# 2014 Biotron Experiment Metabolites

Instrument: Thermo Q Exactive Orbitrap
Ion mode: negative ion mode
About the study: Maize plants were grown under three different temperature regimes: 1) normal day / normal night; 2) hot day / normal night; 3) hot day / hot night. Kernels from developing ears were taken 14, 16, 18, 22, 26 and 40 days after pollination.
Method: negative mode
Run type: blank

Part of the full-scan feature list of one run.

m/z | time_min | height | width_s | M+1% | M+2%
115.9907 | 0.15 | 7.0e4 | 7 | - | -
164.8359 | 0.15 | 5.2e4 | 8 | - | -
318.8705 | 0.15 | 4.6e4 | 10 | - | -
93.0283 | 0.15 | 4.2e4 | 8 | - | -
524.8473 | 0.15 | 2.7e4 | 7 | - | -
176.8170 | 0.15 | 2.4e4 | 8 | - | -
142.0146 | 0.15 | 2.4e4 | 7 | - | -
400.8560 | 0.15 | 2.5e4 | 7 | - | -
230.9068 | 0.15 | 1.7e4 | 5 | - | -
126.0560 | 0.16 | 3.0e4 | 3 | - | -
130.8749 | 0.16 | 2.0e4 | 5 | - | -
117.0206 | 0.16 | 2.0e4 | 3 | - | -
194.9884 | 0.16 | 1.7e4 | 4 | - | -
322.8978 | 0.17 | 9.4e4 | 20 | - | -
178.8152 | 0.17 | 2.9e4 | 19 | - | -
114.9362 | 0.17 | 2.5e4 | 2 | - | -
153.9466 | 0.17 | 2.5e4 | 9 | - | -
136.9323 | 0.17 | 1.7e4 | 10 | - | -
136.0515 | 0.17 | 1.7e4 | 5 | - | -
131.9901 | 0.17 | 1.6e4 | 5 | - | -
254.8845 | 0.17 | 5.1e4 | 36 | - | -
75.0080 | 0.18 | 9.7e4 | 6 | - | -
178.8838 | 0.18 | 6.6e4 | 17 | - | -
122.0248 | 0.18 | 5.3e4 | 16 | - | -
160.9178 | 0.18 | 4.6e4 | 15 | - | -
386.8568 | 0.18 | 3.3e4 | 20 | - | -
180.8809 | 0.18 | 2.7e4 | 8 | - | -
78.9182 | 0.18 | 1.9e4 | 3 | - | -
330.8991 | 0.18 | 1.9e4 | 11 | - | -
149.0353 | 0.18 | 1.7e4 | 5 | - | -
155.9437 | 0.18 | 1.7e4 | 3 | - | -
344.8795 | 0.18 | 6.5e4 | 36 | - | -
116.9860 | 0.18 | 2.1e4 | 20 | - | -
260.8970 | 0.18 | 1.6e4 | 2 | - | -
300.8898 | 0.18 | 1.6e4 | 6 | - | -
176.9600 | 0.19 | 3.7e4 | 16 | - | -
186.9172 | 0.19 | 3.0e4 | 13 | - | -
136.8944 | 0.19 | 2.4e4 | 6 | - | -
115.0034 | 0.20 | 1.9e4 | 11 | - | -
454.8433 | 0.20 | 1.8e4 | 8 | - | -
237.8974 | 0.20 | 1.8e4 | 4 | - | -
146.9610 | 0.21 | 1.4e5 | 8 | - | -
201.9322 | 0.21 | 3.4e4 | 34 | - | -
366.8612 | 0.21 | 2.8e4 | 10 | - | -
125.9003 | 0.21 | 2.7e4 | 9 | - | -
302.8946 | 0.21 | 2.5e4 | 4 | - | -
256.8997 | 0.21 | 8.3e4 | 38 | - | -
187.9414 | 0.21 | 4.5e4 | 38 | - | -
199.9400 | 0.21 | 3.2e4 | 7 | - | -
144.9917 | 0.21 | 2.1e4 | 5 | - | -
132.0301 | 0.22 | 3.6e4 | 15 | - | -
202.9608 | 0.22 | 2.0e4 | 9 | - | -
370.8835 | 0.22 | 2.0e4 | 5 | - | -
156.8948 | 0.22 | 1.7e4 | 6 | - | -
187.9158 | 0.23 | 2.8e4 | 8 | - | -
124.9991 | 0.23 | 1.6e4 | 3 | - | -
130.0411 | 0.23 | 1.5e4 | 4 | - | -
146.9610 | 0.24 | 1.4e5 | 1 | - | -
436.8775 | 0.24 | 2.1e4 | 14 | - | -
186.9390 | 0.24 | 1.9e4 | 6 | - | -
140.9805 | 0.24 | 1.7e4 | 2 | - | -
270.8657 | 0.24 | 1.6e4 | 3 | - | -
88.9785 | 0.24 | 3.0e4 | 7 | - | -
112.9726 | 0.24 | 2.6e4 | 5 | - | -
272.8897 | 0.24 | 2.6e4 | 6 | - | -
396.8919 | 0.24 | 2.0e4 | 3 | - | -
186.0016 | 0.25 | 3.2e4 | 22 | - | -
311.9339 | 0.25 | 1.9e4 | 7 | - | -
420.9062 | 0.25 | 1.5e4 | 5 | - | -
160.9759 | 0.26 | 2.1e4 | 4 | - | -
197.9629 | 0.26 | 1.8e4 | 5 | - | -
132.9462 | 0.26 | 1.9e4 | 9 | - | -
201.0403 | 0.26 | 1.6e4 | 5 | - | -
92.9275 | 0.27 | 1.6e4 | 5 | - | -
134.9935 | 0.27 | 1.8e4 | 3 | - | -
116.9472 | 0.27 | 1.7e4 | 2 | - | -
208.0542 | 0.27 | 1.6e4 | 3 | - | -
146.9234 | 0.28 | 1.1e5 | 30 | - | -
103.0145 | 0.28 | 1.0e5 | 24 | - | -
304.9139 | 0.28 | 8.1e4 | 32 | - | -
195.9243 | 0.28 | 1.8e4 | 3 | - | -
192.9707 | 0.28 | 1.7e4 | 17 | - | -
84.0279 | 0.28 | 1.5e4 | 10 | - | -
75.0080 | 0.29 | 1.0e5 | 16 | - | -
89.0239 | 0.30 | 1.0e5 | 14 | - | -
118.9985 | 0.30 | 7.0e4 | 36 | - | -
101.9749 | 0.30 | 3.2e4 | 27 | - | -
246.9365 | 0.31 | 1.9e4 | 18 | - | -
300.8899 | 0.31 | 1.7e4 | 6 | - | -
166.9240 | 0.32 | 6.3e4 | 32 | - | -
220.9655 | 0.32 | 2.2e4 | 29 | - | -
328.8934 | 0.32 | 3.9e4 | 24 | - | -
368.8892 | 0.32 | 3.3e4 | 20 | - | -
171.0022 | 0.32 | 2.1e4 | 15 | - | -
112.9536 | 0.32 | 1.5e4 | 16 | - | -
232.9142 | 0.33 | 5.9e4 | 31 | - | -
142.9465 | 0.33 | 2.9e4 | 36 | - | -
199.9355 | 0.34 | 7.9e4 | 37 | - | -
162.9083 | 0.34 | 2.7e4 | 13 | - | -
94.9945 | 0.34 | 1.5e4 | 7 | - | -
